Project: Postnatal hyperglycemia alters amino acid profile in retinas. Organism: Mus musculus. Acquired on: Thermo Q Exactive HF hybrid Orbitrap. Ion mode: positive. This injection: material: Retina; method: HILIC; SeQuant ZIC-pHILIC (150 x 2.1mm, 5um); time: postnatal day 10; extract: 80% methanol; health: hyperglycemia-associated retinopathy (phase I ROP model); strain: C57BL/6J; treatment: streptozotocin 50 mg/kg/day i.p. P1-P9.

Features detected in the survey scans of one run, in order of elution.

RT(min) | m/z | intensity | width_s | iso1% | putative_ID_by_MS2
9.43 | 170.0922 | 3.7e6 | 13 | 5 |
9.43 | 231.1699 | 8.0e5 | 14 | 13 |
9.46 | 118.0653 | 7.0e5 | 13 | 10 |
9.48 | 182.0809 | 1.4e8 | 14 | 10 |
9.48 | 165.0544 | 1.7e7 | 14 | 9 |
9.48 | 136.0756 | 1.6e7 | 14 | 7 | C8H10NO+
9.48 | 192.1081 | 1.1e7 | 14 | - |
9.48 | 212.0947 | 1.0e7 | 20 | 6 |
9.48 | 123.0441 | 5.5e6 | 14 | 5 |
9.48 | 119.0493 | 2.6e6 | 13 | 6 |
9.48 | 147.0439 | 2.2e6 | 13 | 7 |
9.48 | 91.0548 | 1.8e6 | 14 | 5 |
9.48 | 204.0628 | 1.4e6 | 17 | 10 | C9H11NNaO3+
9.48 | 226.0446 | 1.3e6 | 22 | 10 |
9.48 | 95.0497 | 9.8e5 | 14 | 4 |
9.48 | 174.0846 | 8.2e5 | 14 | - |
9.48 | 145.0995 | 7.1e5 | 10 | - |
9.48 | 363.1545 | 6.8e5 | 13 | 19 |
9.48 | 191.1047 | 4.9e5 | 14 | - |
9.51 | 198.0886 | 1.1e6 | 29 | 7 |
9.53 | 229.1543 | 2.8e6 | 14 | 12 | C11H21N2O3+
9.53 | 182.0378 | 6.8e5 | 11 | - |
9.55 | 173.0920 | 1.6e6 | 12 | 6 |
9.58 | 146.0811 | 7.0e6 | 14 | 5 |
9.60 | 162.0735 | 1.4e6 | 9 | - |
9.60 | 244.1288 | 4.5e5 | 15 | 10 |
9.62 | 134.0812 | 1.1e6 | 15 | - |
9.64 | 230.0631 | 5.3e5 | 15 | 8 |
9.67 | 162.1504 | 2.6e6 | 15 | 8 |
9.67 | 282.1192 | 2.1e6 | 23 | 11 |
9.67 | 161.9986 | 5.6e5 | 5 | - |
9.67 | 162.1861 | 5.0e5 | 14 | - |
9.69 | 233.0628 | 4.8e5 | 16 | - |
9.74 | 162.1121 | 5.4e8 | 16 | 8 | C7H16NO3+
9.74 | 163.1098 | 1.4e6 | 16 | 13 |
9.74 | 103.0394 | 5.7e5 | 14 | - |
9.76 | 160.1333 | 3.2e7 | 15 | 6 |
9.76 | 102.0918 | 8.3e5 | 16 | 5 |
9.76 | 163.1524 | 4.1e5 | 12 | - |
9.78 | 146.1175 | 4.9e7 | 15 | 7 | C7H16NO2+
9.81 | 162.0752 | 4.1e6 | 7 | 8 |
9.81 | 161.9993 | 6.2e5 | 10 | - |
9.83 | 247.0574 | 8.3e5 | 12 | 6 |
9.83 | 269.0393 | 4.2e5 | 14 | - |
9.89 | 259.0922 | 1.2e6 | 12 | 12 |
9.92 | 385.1284 | 6.8e6 | 14 | 12 | S-adenosylhomocysteine, C14H20N6O5S [M+H]+
9.92 | 203.0524 | 2.6e6 | 18 | 4 |
9.96 | 322.1064 | 1.0e6 | 12 | 9 |
9.96 | 166.0531 | 1.0e6 | 11 | - |
9.99 | 172.0669 | 5.1e5 | 12 | - |
10.03 | 219.0973 | 8.7e5 | 12 | 7 |
10.14 | 406.1317 | 5.9e5 | 21 | 13 |
10.19 | 274.0917 | 4.4e5 | 10 | 9 |
10.22 | 118.0865 | 6.7e6 | 14 | 5 |
10.22 | 100.0762 | 8.2e5 | 15 | 4 |
10.22 | 168.0767 | 4.5e5 | 11 | 4 |
10.24 | 132.0656 | 6.6e5 | 14 | 4 |
10.29 | 148.0603 | 1.6e6 | 12 | 3 |
10.29 | 102.0555 | 5.2e5 | 11 | 3 |
10.31 | 290.1342 | 4.4e5 | 18 | 10 |
10.36 | 205.0680 | 3.3e6 | 18 | 5 |
10.40 | 90.0555 | 1.4e7 | 15 | 3 |
10.49 | 104.0710 | 2.8e7 | 14 | 5 |
10.49 | 86.0607 | 1.1e6 | 16 | 4 |
10.54 | 241.1291 | 9.6e5 | 14 | 10 | C10H17N4O3+
10.54 | 114.0553 | 6.0e5 | 17 | 5 |
10.56 | 174.0871 | 1.4e7 | 19 | 6 |
10.56 | 144.9820 | 1.5e6 | 25 | 3 |
10.56 | 213.0981 | 6.5e5 | 41 | 4 |
10.59 | 191.1024 | 3.7e6 | 11 | 5 |
10.59 | 263.0733 | 1.2e6 | 17 | 8 |
10.59 | 229.1180 | 7.3e5 | 55 | 9 |
10.61 | 370.0517 | 1.3e6 | 16 | 9 | adenosine 5'-monophosphate, C10H14N5O7P [M+Na]+
10.66 | 426.0472 | 6.8e5 | 12 | 8 |
10.66 | 559.1580 | 6.0e5 | 10 | 18 |
10.66 | 233.1128 | 4.4e5 | 12 | 11 |
10.66 | 309.1287 | 4.4e5 | 12 | 11 |
10.68 | 348.0697 | 3.5e7 | 13 | 10 |
10.68 | 231.1447 | 9.9e5 | 15 | 9 |
10.68 | 136.0617 | 9.4e5 | 15 | - | C5H6N5+
10.68 | 349.0670 | 4.4e5 | 15 | - |
10.71 | 102.0553 | 1.6e6 | 7 | - |
10.71 | 695.1337 | 6.6e5 | 13 | 22 |
10.74 | 120.0657 | 1.8e7 | 12 | 3 |
10.74 | 132.0495 | 7.4e6 | 10 | - |
10.74 | 125.0761 | 1.7e6 | 12 | - |
10.74 | 74.0607 | 8.7e5 | 10 | - |
10.74 | 258.0353 | 8.0e5 | 20 | - |
10.76 | 258.1096 | 1.2e8 | 18 | 8 |
10.76 | 132.1582 | 1.2e6 | 24 | - |
10.76 | 280.0917 | 1.0e6 | 15 | 10 | C8H20NO6P [M+Na]+
10.76 | 104.1074 | 8.1e5 | 17 | - |
10.79 | 146.1173 | 3.0e6 | 24 | - | C7H16NO2+
10.79 | 605.1736 | 4.5e5 | 11 | - |
10.79 | 132.4968 | 4.5e5 | 6 | - |
10.84 | 132.1040 | 2.1e7 | 15 | 4 |
10.84 | 216.2518 | 1.3e6 | 8 | - |
10.84 | 479.1399 | 9.0e5 | 14 | 14 |
10.87 | 131.9948 | 1.1e6 | 12 | - |
10.87 | 515.2130 | 6.4e5 | 11 | - |
10.89 | 389.1792 | 8.1e6 | 14 | 16 |
10.89 | 87.0793 | 4.9e5 | 12 | - |
10.89 | 284.1059 | 4.7e5 | 15 | - |
10.91 | 132.0489 | 2.4e7 | 14 | - |
10.91 | 258.1826 | 5.6e5 | 20 | - |
10.91 | 131.6601 | 5.0e5 | 18 | - |
10.91 | 132.4945 | 4.9e5 | 18 | - |
10.94 | 520.2490 | 7.8e5 | 12 | - |
10.97 | 132.0765 | 2.2e9 | 25 | 5 |
10.97 | 263.1457 | 7.1e7 | 17 | 8 |
10.97 | 133.0737 | 2.4e7 | 25 | - |
10.97 | 525.2850 | 1.6e6 | 9 | 11 |
10.97 | 154.0584 | 1.2e6 | 17 | - |
10.99 | 114.0665 | 6.2e6 | 25 | 5 |
10.99 | 132.4974 | 7.5e5 | 14 | - |
10.99 | 285.1277 | 4.6e5 | 13 | - |
10.99 | 332.5611 | 4.2e5 | 18 | 47 |
11.02 | 132.1040 | 2.2e7 | 18 | 4 |
11.02 | 131.9938 | 4.6e6 | 6 | - |
11.02 | 132.1589 | 3.7e6 | 17 | - |
11.02 | 264.1430 | 1.3e6 | 17 | - |
11.02 | 131.6576 | 8.1e5 | 15 | - |
11.02 | 664.1153 | 6.1e5 | 15 | 30 |
11.04 | 132.0494 | 2.2e7 | 10 | 5 |
11.04 | 216.2517 | 1.1e6 | 12 | - |
11.04 | 134.0767 | 9.6e5 | 27 | - |
11.04 | 87.0792 | 5.6e5 | 7 | - |
11.07 | 132.1315 | 2.2e6 | 19 | - |
11.07 | 115.0505 | 4.2e5 | 20 | - |
11.09 | 90.0555 | 2.5e7 | 24 | 3 |
11.12 | 132.0219 | 2.1e6 | 19 | - |
11.12 | 132.1322 | 1.3e6 | 11 | - |
11.12 | 132.0965 | 7.3e5 | 24 | - |
11.16 | 132.1047 | 6.1e6 | 6 | - |
11.16 | 217.1292 | 4.3e6 | 14 | 9 |
11.16 | 157.0798 | 7.1e5 | 22 | - |
11.16 | 94.0626 | 6.2e5 | 12 | - |
11.19 | 132.1042 | 1.1e7 | 7 | - |
11.19 | 129.0661 | 2.3e6 | 11 | - |
11.19 | 110.0716 | 1.5e6 | 7 | - |
11.19 | 215.0692 | 7.5e5 | 12 | - |
11.19 | 190.1183 | 5.7e5 | 14 | - |
11.21 | 165.0877 | 3.1e6 | 15 | - |
11.21 | 177.0391 | 4.4e5 | 15 | - |
11.24 | 156.0766 | 2.2e7 | 16 | 5 |
11.24 | 126.0473 | 1.5e6 | 9 | - |
11.24 | 230.0954 | 1.4e6 | 13 | 14 | Ergothioneine, C9H16N3O2S [M]+
11.24 | 261.1439 | 4.3e5 | 13 | - |
11.26 | 147.1082 | 3.5e6 | 9 | - |
11.26 | 147.0433 | 2.0e6 | 8 | - |
11.26 | 125.9959 | 1.4e6 | 8 | - |
11.26 | 148.0036 | 8.1e5 | 30 | - |
11.26 | 110.0479 | 7.4e5 | 17 | - |
11.26 | 190.0706 | 5.2e5 | 14 | - |
11.29 | 126.0479 | 2.8e6 | 16 | - |
11.29 | 229.1179 | 9.2e5 | 19 | 13 |
11.33 | 110.0063 | 8.2e5 | 11 | - |
11.33 | 125.9446 | 6.0e5 | 13 | - |
11.33 | 126.0987 | 5.6e5 | 14 | - |
11.36 | 126.0220 | 2.7e8 | 20 | 0 |
11.36 | 110.0273 | 6.7e7 | 17 | 2 |
11.36 | 251.0362 | 3.9e7 | 16 | 4 |
11.36 | 146.0924 | 1.5e7 | 16 | 3 |
11.36 | 143.0485 | 1.3e7 | 17 | 2 |
11.36 | 167.0483 | 1.3e7 | 17 | 2 |
11.36 | 235.0413 | 8.4e6 | 15 | 3 |
11.36 | 376.0508 | 6.1e6 | 13 | 5 |
11.36 | 147.0438 | 5.4e6 | 11 | 5 |
11.36 | 127.0253 | 5.1e6 | 17 | - |
11.36 | 485.0709 | 3.1e6 | 13 | 9 |
11.36 | 501.0657 | 3.0e6 | 13 | 9 |
11.36 | 518.0924 | 2.0e6 | 13 | 11 |
11.36 | 626.0809 | 1.9e6 | 11 | 15 |
11.36 | 610.0858 | 1.6e6 | 11 | 14 |
11.36 | 127.0214 | 1.5e6 | 17 | - |
11.36 | 393.0774 | 1.4e6 | 14 | - |
11.36 | 92.0170 | 1.4e6 | 16 | - |
11.36 | 360.0558 | 1.1e6 | 15 | - |
11.36 | 108.0118 | 7.2e5 | 16 | - |
11.36 | 735.1006 | 6.9e5 | 13 | 17 |
11.36 | 506.1254 | 5.7e5 | 14 | - |
11.36 | 160.1077 | 5.1e5 | 15 | - |
11.39 | 308.0905 | 9.6e6 | 17 | 9 |
11.39 | 147.1090 | 5.0e6 | 11 | - |
11.39 | 522.1205 | 2.7e6 | 12 | 10 |
11.39 | 130.0770 | 2.1e6 | 14 | - |
11.39 | 85.0483 | 1.2e6 | 11 | - |
11.39 | 647.1356 | 7.8e5 | 12 | 13 |
11.39 | 189.1230 | 6.1e5 | 16 | - |
11.39 | 110.0069 | 5.3e5 | 16 | - |
11.42 | 130.0758 | 1.4e6 | 11 | 8 |
11.42 | 146.9786 | 1.2e6 | 14 | - |
11.42 | 147.1727 | 9.3e5 | 7 | - |
11.42 | 127.0191 | 6.7e5 | 18 | - |
11.42 | 397.1053 | 5.5e5 | 13 | - |
11.42 | 129.9688 | 5.1e5 | 14 | - |
11.45 | 147.0761 | 5.6e8 | 22 | 6 | Glutamine, C5H10N2O3 [M+H]+
11.45 | 130.0498 | 2.3e8 | 22 | 5 |
11.45 | 171.0761 | 1.2e7 | 22 | 5 | C7H11N2O3+
11.45 | 272.0906 | 1.3e6 | 17 | 9 |
11.45 | 131.0469 | 6.3e5 | 20 | - |
11.45 | 84.0591 | 4.3e5 | 16 | - |
11.48 | 84.0449 | 3.6e7 | 23 | - |
11.48 | 101.0714 | 4.4e6 | 20 | 4 |
11.48 | 148.0732 | 3.5e6 | 20 | 6 |
11.48 | 126.0482 | 1.7e6 | 11 | - |
11.48 | 147.1741 | 7.2e5 | 7 | - |
11.48 | 293.1450 | 6.6e5 | 16 | - |
11.48 | 147.0122 | 5.0e5 | 13 | - |
11.52 | 132.0766 | 4.9e8 | 6 | 5 |
11.52 | 258.1095 | 9.1e6 | 6 | 8 |
11.52 | 147.1083 | 5.2e6 | 12 | 6 |
11.52 | 133.0737 | 4.6e6 | 6 | - |
11.52 | 147.0428 | 2.5e6 | 7 | - |
11.52 | 130.0226 | 2.3e6 | 18 | - |
11.52 | 130.0763 | 2.2e6 | 6 | 6 |
11.52 | 116.0709 | 4.1e5 | 6 | - |
11.59 | 175.0711 | 1.6e6 | 12 | 6 |
11.59 | 273.0745 | 1.5e6 | 12 | - |
11.59 | 148.0283 | 1.1e6 | 16 | - |
11.59 | 288.0742 | 5.6e5 | 20 | 14 |
11.64 | 148.0602 | 1.5e8 | 14 | 6 |
11.64 | 133.0607 | 5.5e6 | 13 | 3 |
11.64 | 184.1178 | 4.2e6 | 6 | - |
11.64 | 102.0554 | 4.1e6 | 14 | 4 |
11.64 | 90.0555 | 4.0e6 | 17 | - |
11.64 | 154.0741 | 1.6e6 | 14 | - |
11.64 | 104.0897 | 1.1e6 | 6 | - |
11.67 | 176.1028 | 1.5e7 | 14 | 4 |
11.67 | 104.0903 | 1.6e6 | 8 | - |
11.67 | 309.0876 | 5.1e5 | 13 | - |
11.70 | 184.0276 | 5.8e6 | 8 | 5 |
11.70 | 148.0272 | 1.4e6 | 9 | - |
11.70 | 331.0694 | 4.3e5 | 14 | - |
11.73 | 176.0553 | 7.1e6 | 15 | 5 |
11.73 | 158.0446 | 9.1e5 | 15 | - |
11.73 | 148.0936 | 7.4e5 | 17 | - |
11.73 | 86.0461 | 5.6e5 | 15 | - |
11.75 | 184.0730 | 6.2e8 | 18 | 6 |
11.75 | 104.0904 | 2.7e6 | 10 | 5 |
11.75 | 104.0524 | 1.8e6 | 14 | 7 |
11.75 | 185.0703 | 1.7e6 | 15 | - |
11.75 | 86.0970 | 1.4e6 | 16 | 4 |
11.75 | 86.0749 | 5.3e5 | 8 | - |
11.78 | 184.1186 | 5.6e6 | 15 | 4 |
11.78 | 104.0898 | 2.7e6 | 12 | 5 |
11.78 | 183.9364 | 8.7e5 | 8 | - |
11.78 | 184.2083 | 7.2e5 | 8 | - |
11.78 | 87.0595 | 4.8e5 | 11 | - |
11.81 | 104.0710 | 2.3e8 | 18 | 0 |
11.81 | 86.0606 | 4.2e7 | 18 | 4 |
11.81 | 367.1388 | 3.5e7 | 14 | 9 |
11.81 | 105.0743 | 1.1e7 | 18 | 2 |
11.81 | 184.0282 | 4.8e6 | 11 | 6 |
11.81 | 69.0342 | 2.7e6 | 18 | 5 |
11.81 | 125.0000 | 1.6e6 | 18 | - |
11.81 | 389.1210 | 6.6e5 | 10 | - |
11.81 | 550.2051 | 5.0e5 | 11 | - |
11.83 | 87.0446 | 3.8e7 | 18 | 4 |
11.83 | 184.1168 | 2.8e6 | 12 | 8 |
11.83 | 206.0550 | 2.1e6 | 17 | - |
11.83 | 427.1059 | 1.0e6 | 15 | 13 |
11.83 | 80.0501 | 6.8e5 | 14 | - |
11.85 | 262.0503 | 4.3e6 | 31 | 5 |
11.85 | 128.0707 | 1.5e6 | 18 | - |
11.85 | 105.0680 | 6.9e5 | 17 | - |
11.85 | 86.0752 | 5.0e5 | 15 | - |
11.85 | 86.0465 | 4.6e5 | 17 | - |
11.88 | 315.1580 | 5.5e5 | 18 | 17 |
11.90 | 335.1145 | 1.6e6 | 10 | 7 |
11.93 | 152.0487 | 1.5e7 | 14 | 2 |
11.93 | 168.0436 | 7.9e5 | 14 | - |
11.93 | 144.0655 | 6.2e5 | 14 | - |
11.95 | 162.0760 | 6.8e6 | 13 | 5 |
11.95 | 184.0288 | 1.8e6 | 4 | - |
11.97 | 134.0447 | 2.5e7 | 16 | 3 |
11.97 | 139.0552 | 7.2e5 | 13 | - |
12.00 | 76.0400 | 2.3e7 | 15 | 2 |
12.00 | 227.1136 | 6.5e6 | 13 | 7 | Carnosine, C9H14N4O3 [M+H]+
12.00 | 88.0399 | 2.3e6 | 19 | - |
12.00 | 173.0209 | 9.7e5 | 14 | 3 |
12.00 | 98.9847 | 6.3e5 | 27 | - |
12.00 | 74.0244 | 4.3e5 | 16 | - |
12.00 | 116.0345 | 4.1e5 | 14 | - |
12.02 | 428.0365 | 2.3e6 | 15 | 11 |
12.02 | 399.1290 | 7.8e5 | 16 | 10 |
12.04 | 118.0613 | 1.8e7 | 13 | 2 |
12.04 | 216.0629 | 1.3e7 | 13 | 4 |
12.04 | 238.0447 | 8.2e5 | 13 | - |
12.07 | 156.0766 | 1.1e7 | 50 | - | histidine, C6H9N3O2 [M+H]+
12.07 | 212.0948 | 8.0e6 | 36 | 5 |
12.07 | 83.0610 | 2.2e6 | 188 | - |
12.07 | 165.0879 | 1.5e6 | 48 | - |
12.07 | 110.0716 | 1.2e6 | 47 | - |
12.11 | 106.0502 | 2.1e7 | 14 | 3 | C3H7NO3 [M+H]+
12.11 | 184.0282 | 8.2e5 | 7 | - |
12.11 | 184.1193 | 6.9e5 | 10 | - |
12.11 | 263.0733 | 4.7e5 | 16 | 8 |
12.14 | 110.0573 | 1.6e6 | 13 | - |
12.16 | 325.0427 | 2.7e6 | 13 | 10 |
12.16 | 342.0693 | 4.8e5 | 14 | 11 |
12.19 | 276.1185 | 1.1e7 | 12 | 9 | C10H18N3O6+
12.19 | 192.0323 | 1.8e6 | 17 | 4 |
12.19 | 245.1129 | 9.6e5 | 14 | 9 |
12.21 | 212.0428 | 4.2e6 | 12 | 3 |
12.21 | 489.1145 | 8.2e5 | 14 | 15 | Citicoline, C14H27N4O11P2 [M]+
12.24 | 176.1028 | 3.4e7 | 15 | 6 |
12.24 | 159.0762 | 1.0e7 | 15 | 5 |
12.24 | 608.0892 | 8.2e5 | 15 | 19 |
12.26 | 205.0817 | 1.6e6 | 14 | 6 |
12.26 | 113.0713 | 8.1e5 | 15 | 5 |
12.26 | 116.0709 | 4.2e5 | 46 | - |
12.32 | 198.0847 | 6.0e5 | 13 | 6 |
12.39 | 399.1441 | 6.2e6 | 17 | 15 |
12.39 | 176.0667 | 1.1e6 | 11 | 4 |
12.43 | 157.0800 | 5.1e5 | 50 | - |
12.46 | 349.0539 | 6.1e5 | 14 | 9 |
12.50 | 231.0973 | 1.3e6 | 15 | 7 | C9H15N2O5+
12.62 | 164.0082 | 1.3e6 | 18 | 1 |
12.64 | 305.0270 | 5.3e5 | 11 | 4 |
12.67 | 241.0486 | 4.9e5 | 14 | 7 |
12.69 | 175.0824 | 4.5e6 | 15 | 4 |
12.69 | 424.0642 | 8.6e5 | 9 | 6 |
12.69 | 220.0035 | 4.1e5 | 13 | - |
12.71 | 283.0450 | 3.7e6 | 12 | 3 |
12.71 | 277.0961 | 3.3e6 | 14 | 8 |
12.71 | 281.1032 | 1.1e6 | 14 | 5 |
12.73 | 142.0263 | 2.2e7 | 16 | 0 |
12.78 | 308.0908 | 1.2e6 | 66 | 8 |
12.78 | 143.0297 | 4.6e5 | 15 | - |
12.80 | 324.0588 | 2.1e6 | 14 | 8 |
12.83 | 112.0509 | 4.3e5 | 15 | 3 |
13.21 | 447.0676 | 7.9e5 | 12 | 9 |
13.42 | 584.0892 | 9.4e5 | 16 | 13 | C15H28N3O17P2+
13.42 | 422.0358 | 6.4e5 | 16 | 10 |
13.42 | 268.1025 | 6.4e5 | 13 | 8 |
13.42 | 405.0093 | 4.5e5 | 16 | 9 |
13.44 | 203.0524 | 1.8e6 | 18 | 5 |
13.44 | 198.0971 | 8.0e5 | 15 | 4 |
13.47 | 244.0790 | 5.5e5 | 18 | 7 |
13.49 | 223.0745 | 1.7e6 | 14 | 5 |
13.53 | 171.1127 | 5.6e5 | 135 | - |
13.60 | 364.0646 | 1.1e7 | 15 | 11 |
13.60 | 152.0566 | 1.2e6 | 15 | 3 |
13.65 | 291.1295 | 2.1e6 | 13 | 9 | C10H19N4O6+
13.65 | 386.0467 | 9.5e5 | 17 | 10 |
13.65 | 727.1234 | 4.6e5 | 12 | 22 |
13.86 | 305.0976 | 1.2e7 | 12 | 12 |
13.86 | 350.1554 | 4.2e6 | 15 | 13 |
13.86 | 327.0796 | 4.1e6 | 15 | 10 |
13.86 | 148.0603 | 1.8e6 | 14 | 3 |
13.86 | 631.1707 | 1.6e6 | 10 | 20 | C22H32N4NaO16+
13.86 | 278.0632 | 5.2e5 | 15 | 5 |
13.88 | 277.1027 | 5.5e6 | 14 | 9 | .gamma.-Glutamyl-L-glutamic Acid, C10H16N2O7 [M+H]+
13.88 | 261.0368 | 6.9e5 | 14 | 5 |
13.93 | 427.0951 | 1.1e6 | 14 | 12 |
14.13 | 142.9480 | 4.9e5 | 25 | - |
14.22 | 74.0971 | 3.9e6 | 29 | 4 |
14.22 | 104.0877 | 9.8e5 | 9 | - |
14.25 | 104.1263 | 1.3e6 | 7 | - |
14.34 | 104.1263 | 2.3e6 | 5 | - |
14.38 | 242.6416 | 1.8e6 | 19 | 24 |
14.38 | 104.1273 | 9.5e5 | 7 | - |
14.38 | 709.9352 | 4.4e5 | 34 | - |
14.41 | 104.0879 | 3.2e6 | 4 | 6 |
14.45 | 104.1260 | 3.8e6 | 10 | 5 |
14.45 | 635.1414 | 9.1e5 | 17 | 27 |
14.45 | 105.1043 | 8.9e5 | 19 | 7 |
14.45 | 262.1393 | 4.2e5 | 13 | 11 |
14.48 | 104.1072 | 3.1e8 | 23 | 0 |
14.48 | 105.1105 | 1.8e7 | 23 | 2 |
14.53 | 613.1592 | 1.2e7 | 15 | 21 |
14.53 | 307.0828 | 6.2e6 | 15 | 19 |
14.53 | 308.0807 | 4.5e5 | 14 | 21 |
14.53 | 710.0784 | 4.2e5 | 38 | - |
14.57 | 104.1266 | 3.4e6 | 6 | - |
14.59 | 126.1026 | 5.5e5 | 32 | 6 |
14.63 | 104.0879 | 2.3e6 | 5 | - |
14.66 | 104.0880 | 2.4e6 | 9 | - |
14.75 | 444.0314 | 7.6e5 | 17 | 9 |
14.77 | 104.1265 | 8.4e5 | 9 | - |
14.87 | 131.1179 | 5.1e5 | 21 | - |
14.94 | 142.9385 | 4.7e5 | 24 | - |
15.08 | 215.0159 | 1.2e6 | 23 | 5 |
15.31 | 104.0711 | 6.2e5 | 255 | - |
15.33 | 464.0814 | 7.9e5 | 11 | 14 |
15.49 | 156.0767 | 1.2e6 | 84 | - | histidine, C6H9N3O2 [M+H]+
16.00 | 175.1441 | 3.3e6 | 19 | 8 |
16.14 | 203.1502 | 4.8e6 | 23 | 8 | C8H19N4O2+
16.67 | 128.9537 | 8.0e5 | 88 | - |
16.79 | 298.1872 | 6.4e5 | 20 | 12 |
16.95 | 383.1290 | 1.5e6 | 11 | 12 |
16.98 | 189.1595 | 6.2e6 | 20 | 9 | Nepsilon,nepsilon,nepsilon-trimethyllysine, C9H20N2O2 [M+H]+
17.00 | 322.0765 | 1.8e7 | 12 | 12 | C11H16NO10+
17.00 | 367.1341 | 4.7e6 | 12 | 13 |
17.00 | 665.1284 | 3.7e6 | 11 | 23 |
17.00 | 304.0660 | 8.4e5 | 12 | 10 |
17.05 | 344.0584 | 1.0e7 | 15 | 12 | C11H15NNaO10+
17.07 | 360.0322 | 5.3e5 | 17 | 13 |
17.09 | 366.0404 | 5.1e5 | 22 | - |
